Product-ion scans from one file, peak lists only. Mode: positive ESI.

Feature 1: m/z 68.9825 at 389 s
(54.033,100),(65.963,10),(68.979,6)

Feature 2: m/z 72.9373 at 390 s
(72.937,100),(55.935,59),(44.993,12),(44.050,5),(42.034,5),(57.058,4),(43.985,3),(59.070,3)

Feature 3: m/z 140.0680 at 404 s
(54.947,100),(96.078,83),(51.941,45),(94.964,35),(49.945,32),(67.935,27),(81.054,25),(95.972,20),(98.936,18),(140.065,15)

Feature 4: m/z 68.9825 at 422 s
(42.034,100),(65.965,36)

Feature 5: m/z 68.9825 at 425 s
(42.034,100),(41.039,63),(56.964,46),(65.963,34)

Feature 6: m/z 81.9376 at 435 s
(40.988,100),(67.040,15),(54.031,14)

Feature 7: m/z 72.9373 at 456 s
(72.937,100),(55.935,77),(44.992,12),(57.056,4)

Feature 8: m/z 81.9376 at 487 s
(55.055,100),(67.950,94),(55.019,76),(40.987,49),(42.035,36),(53.038,18)

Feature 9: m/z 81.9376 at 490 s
(41.039,100),(55.037,45)

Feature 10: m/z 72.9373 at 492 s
(55.935,100),(72.937,89),(44.050,15),(45.033,7)

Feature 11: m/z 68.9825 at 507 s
(42.034,100),(41.038,23),(55.932,8),(42.060,4)

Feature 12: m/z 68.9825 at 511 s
(41.040,100),(42.033,17)

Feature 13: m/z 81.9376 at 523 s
(56.964,100),(67.041,98),(55.052,75)

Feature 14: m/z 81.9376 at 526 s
(81.937,100),(40.019,87),(41.038,45)

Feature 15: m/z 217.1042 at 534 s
(217.103,100),(198.930,39),(114.983,29),(84.937,17),(56.941,15),(156.867,10),(180.916,9),(129.008,9),(132.986,9),(199.931,8)

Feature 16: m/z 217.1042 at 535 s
(198.930,100),(217.105,100),(114.983,46),(112.966,31),(180.919,26),(70.958,13),(88.998,12),(144.041,8),(129.031,7),(114.967,7)

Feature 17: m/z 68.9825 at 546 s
(46.510,100),(40.987,92),(42.035,47),(68.982,11)

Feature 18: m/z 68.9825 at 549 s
(41.040,100),(42.034,80),(41.022,50),(40.988,30),(65.967,15),(68.982,5)

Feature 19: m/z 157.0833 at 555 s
(96.938,100),(52.948,68),(72.987,68),(83.941,58),(128.060,37),(74.932,36),(55.958,34),(116.974,29),(100.967,27),(130.064,25)

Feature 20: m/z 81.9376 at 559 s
(55.017,100),(40.987,62),(47.009,29),(67.040,25)

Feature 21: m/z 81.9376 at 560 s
(80.057,100),(65.038,57)

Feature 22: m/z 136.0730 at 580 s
(53.939,100),(118.920,40),(119.033,38),(109.008,34),(94.058,34),(121.088,33),(107.031,33),(79.940,31),(51.008,25),(94.997,20)

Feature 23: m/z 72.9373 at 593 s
(72.937,100),(55.935,60),(44.993,14),(45.035,7),(55.054,4),(56.965,2)

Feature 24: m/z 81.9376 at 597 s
(77.037,100),(52.971,66),(41.038,64),(55.053,28)

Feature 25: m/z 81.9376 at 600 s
(62.963,100),(49.945,45),(67.042,43),(50.016,32),(55.053,31)

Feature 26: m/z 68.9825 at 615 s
(41.039,100),(53.039,79),(41.003,73),(40.494,58),(42.033,40),(40.988,28),(43.259,6)

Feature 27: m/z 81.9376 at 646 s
(81.936,100),(79.943,67),(67.040,28)

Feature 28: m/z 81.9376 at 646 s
(41.037,100),(53.939,55),(40.971,23),(67.040,10)

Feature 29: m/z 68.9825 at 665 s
(42.033,100)

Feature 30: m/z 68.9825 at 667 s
(42.034,100),(65.965,30),(66.410,16)

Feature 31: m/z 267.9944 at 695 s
(163.007,100),(147.011,25),(147.982,19),(226.966,6),(209.872,6)

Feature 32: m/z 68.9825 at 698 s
(41.039,100),(65.966,92),(42.036,20)

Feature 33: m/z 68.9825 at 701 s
(42.034,100),(65.965,49)

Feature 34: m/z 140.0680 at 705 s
(54.947,100),(83.929,82),(96.078,49),(53.000,27),(55.945,21),(67.934,16),(51.941,15),(121.951,12),(95.975,10),(97.089,7)

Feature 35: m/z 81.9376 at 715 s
(55.934,100),(55.950,18),(55.961,7),(40.989,4)

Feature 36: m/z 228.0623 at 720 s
(170.022,100),(57.071,40),(154.896,39),(72.938,36),(113.965,35),(164.008,34),(69.031,21),(210.964,20),(148.011,16),(216.790,16)

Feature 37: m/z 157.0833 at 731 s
(83.930,100),(108.950,52),(52.947,46),(116.975,32),(43.020,32),(56.941,26),(73.001,22),(96.938,14),(51.938,13),(124.957,12)

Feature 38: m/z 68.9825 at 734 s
(41.039,100),(65.967,27),(51.942,19),(53.939,17),(54.115,13),(42.040,11),(55.957,5)

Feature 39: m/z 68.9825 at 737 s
(41.022,100),(55.935,59),(42.033,26),(41.035,16),(40.985,15),(68.985,5)

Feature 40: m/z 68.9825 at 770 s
(41.038,100)

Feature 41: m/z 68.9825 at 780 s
(41.039,100),(52.942,35),(42.034,26),(65.963,19),(61.006,7),(68.981,4)

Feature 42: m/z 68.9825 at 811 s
(41.040,100)

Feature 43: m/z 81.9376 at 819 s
(54.984,100),(41.038,26),(55.011,5)

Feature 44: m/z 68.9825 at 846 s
(55.934,100),(68.984,66)

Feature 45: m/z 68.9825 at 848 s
(41.039,100),(41.063,5)

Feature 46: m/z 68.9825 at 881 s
(42.034,100),(65.963,58)

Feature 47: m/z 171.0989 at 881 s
(122.967,100),(97.938,79),(93.972,48),(72.042,36),(96.937,28),(138.961,24),(120.972,21),(68.933,16),(94.980,12),(78.951,11)

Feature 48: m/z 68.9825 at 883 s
(40.495,100),(40.987,48)

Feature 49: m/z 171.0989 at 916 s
(97.939,100),(122.967,68),(82.942,46),(94.973,41),(110.968,24),(92.965,22),(127.870,21),(124.946,20),(96.936,18),(156.090,16)

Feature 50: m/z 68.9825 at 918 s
(65.965,100),(42.034,62),(40.987,15),(42.247,9)

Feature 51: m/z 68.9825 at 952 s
(41.039,100),(53.939,66),(52.939,59),(41.057,38),(65.963,38)

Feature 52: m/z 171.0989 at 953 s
(93.975,100),(120.953,78),(93.964,74),(122.969,72),(55.055,72),(104.958,71),(84.960,66),(53.944,60),(96.938,58),(92.968,50)

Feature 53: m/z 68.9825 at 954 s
(42.034,100),(41.039,92),(56.965,68),(40.987,14)

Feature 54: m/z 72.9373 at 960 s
(72.937,100),(55.935,65),(45.034,16),(44.992,7),(41.038,4)

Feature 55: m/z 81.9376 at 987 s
(77.038,100),(67.041,74)

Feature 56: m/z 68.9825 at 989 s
(42.034,100),(41.039,37)

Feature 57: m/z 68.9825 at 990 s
(65.964,100),(53.938,73),(41.040,58)

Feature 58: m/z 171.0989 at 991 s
(96.937,100),(69.032,68),(112.970,65),(86.061,62),(53.939,50),(140.964,40),(101.039,32),(138.960,31),(69.943,28),(120.953,23)

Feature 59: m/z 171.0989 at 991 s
(104.957,100),(97.936,77),(94.972,59),(127.124,58),(120.952,52),(55.056,32),(60.985,25),(143.856,24),(122.967,19),(68.936,10)

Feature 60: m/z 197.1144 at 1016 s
(123.894,100),(70.047,58),(148.964,53),(139.067,39),(123.916,14),(136.141,14),(178.972,7),(134.963,6)

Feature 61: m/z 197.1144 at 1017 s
(124.113,100),(84.934,68),(139.076,59),(90.897,50),(72.939,43),(153.066,39),(93.015,30),(69.033,29),(154.974,20),(67.932,18)

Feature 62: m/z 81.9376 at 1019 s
(41.025,100),(50.987,99),(67.043,56),(55.934,46)

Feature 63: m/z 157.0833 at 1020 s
(96.938,100),(83.929,45),(108.950,26),(67.934,25),(106.954,24),(52.948,17),(110.943,16),(56.942,15),(68.997,14),(69.019,13)

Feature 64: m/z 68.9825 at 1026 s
(42.034,100),(40.987,35),(41.039,29),(65.964,6)

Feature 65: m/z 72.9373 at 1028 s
(72.937,100),(55.935,77),(44.992,10),(45.034,6),(44.049,4)

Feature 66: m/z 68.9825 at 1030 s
(42.034,100),(65.965,5)

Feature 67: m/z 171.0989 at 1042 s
(97.935,100),(171.098,99),(122.967,62),(52.941,49),(94.977,42),(82.936,35),(93.965,33),(138.963,28),(120.953,15),(56.963,12)

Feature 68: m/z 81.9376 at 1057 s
(65.037,100),(80.060,57),(55.027,43),(53.038,40),(40.028,26)

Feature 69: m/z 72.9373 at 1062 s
(72.937,100),(55.935,68),(45.034,10),(44.995,7)

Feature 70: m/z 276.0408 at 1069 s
(86.097,100),(258.893,79),(197.890,68),(202.858,67),(183.856,64),(203.086,55),(200.873,55),(157.892,33),(184.906,25),(163.105,12)

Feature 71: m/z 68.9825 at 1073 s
(42.035,100),(65.965,40),(42.055,6)

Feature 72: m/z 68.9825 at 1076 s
(42.034,100),(41.038,16)

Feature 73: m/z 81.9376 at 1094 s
(41.040,100)

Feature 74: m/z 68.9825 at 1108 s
(65.964,100),(42.035,24)

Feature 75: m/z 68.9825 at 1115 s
(42.034,100),(40.494,10),(68.986,9)

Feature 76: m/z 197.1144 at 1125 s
(41.039,100),(197.111,77),(154.038,40),(130.905,34),(95.061,28),(121.049,27),(83.962,21),(150.062,20),(137.058,18),(166.985,6)

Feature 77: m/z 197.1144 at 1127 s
(148.966,100),(108.057,84),(132.902,84),(43.018,71),(88.953,56),(88.977,4)

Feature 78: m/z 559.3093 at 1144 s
(559.306,100),(254.149,33),(72.082,14),(434.783,10),(454.266,10),(436.240,10),(524.293,7),(367.227,6),(343.054,6),(453.992,5)

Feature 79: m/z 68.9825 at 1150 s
(65.965,100),(42.034,69),(40.987,19)

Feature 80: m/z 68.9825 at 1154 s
(42.035,100),(41.038,32),(65.965,4)

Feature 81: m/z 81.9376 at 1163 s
(55.934,100),(67.951,58),(50.149,6)

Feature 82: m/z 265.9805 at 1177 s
(223.968,100),(143.073,74),(117.057,70),(145.052,33),(92.023,17),(247.974,12),(219.969,9),(187.062,8),(190.039,7),(142.063,7)

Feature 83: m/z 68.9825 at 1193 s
(41.039,100),(40.987,84),(42.033,38),(65.965,37)

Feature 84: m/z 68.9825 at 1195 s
(42.034,100),(41.038,8),(40.988,5)

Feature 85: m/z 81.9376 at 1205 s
(56.058,100),(67.041,77),(54.945,31)

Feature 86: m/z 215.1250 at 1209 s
(215.125,100),(140.910,35),(127.861,34),(84.959,27),(138.922,17),(60.958,15),(171.001,14),(168.207,9),(141.911,7),(169.869,4)

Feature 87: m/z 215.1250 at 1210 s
(215.124,100),(140.917,97),(73.037,26),(114.091,24),(169.933,19),(99.961,18),(57.069,16),(84.960,13),(128.952,11),(141.912,11)

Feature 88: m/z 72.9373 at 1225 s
(72.937,100),(55.935,68),(44.991,11),(45.034,9),(44.051,3)

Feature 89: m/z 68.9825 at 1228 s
(65.964,100),(54.035,68),(42.035,16),(65.991,6)

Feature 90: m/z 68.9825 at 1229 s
(42.034,100)

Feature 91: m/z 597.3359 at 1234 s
(597.331,100),(225.099,50),(338.182,27),(320.169,25),(508.279,24),(339.182,17),(480.302,15),(203.143,15),(86.094,14),(482.251,12)

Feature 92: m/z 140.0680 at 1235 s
(54.948,100),(83.931,92),(96.079,40),(95.973,29),(121.951,24),(140.066,20),(57.935,18),(53.939,16),(72.956,16),(84.931,10)

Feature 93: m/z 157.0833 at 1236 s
(52.948,100),(70.957,37),(94.942,30),(72.938,29),(72.986,28),(67.935,27),(83.931,25),(96.957,17),(90.958,10),(100.934,10)

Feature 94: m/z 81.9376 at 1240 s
(55.054,100),(67.042,71),(80.057,52),(56.962,34),(79.939,22)

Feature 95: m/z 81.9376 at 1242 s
(66.046,100),(41.040,60),(67.234,6)

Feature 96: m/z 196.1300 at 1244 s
(108.051,100),(56.964,54),(130.953,44),(122.966,41),(133.910,38),(55.934,33),(151.921,29),(106.953,19),(124.963,18),(150.911,14)

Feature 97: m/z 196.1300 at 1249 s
(135.905,100),(87.981,93),(154.972,64),(107.051,59),(67.998,50),(133.912,48),(149.904,45),(96.938,42),(106.953,28),(147.969,17)

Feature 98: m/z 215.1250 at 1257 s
(215.125,100),(84.961,39),(138.957,38),(159.028,35),(140.915,34),(109.869,30),(141.911,30),(88.041,19),(200.084,11),(69.068,10)

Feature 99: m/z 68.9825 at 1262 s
(42.034,100),(49.995,76),(49.987,76),(52.940,39)

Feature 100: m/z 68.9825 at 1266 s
(41.039,100)

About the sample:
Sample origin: Homo sapiens
MS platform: 6545 Q-TOF LC/MS
Study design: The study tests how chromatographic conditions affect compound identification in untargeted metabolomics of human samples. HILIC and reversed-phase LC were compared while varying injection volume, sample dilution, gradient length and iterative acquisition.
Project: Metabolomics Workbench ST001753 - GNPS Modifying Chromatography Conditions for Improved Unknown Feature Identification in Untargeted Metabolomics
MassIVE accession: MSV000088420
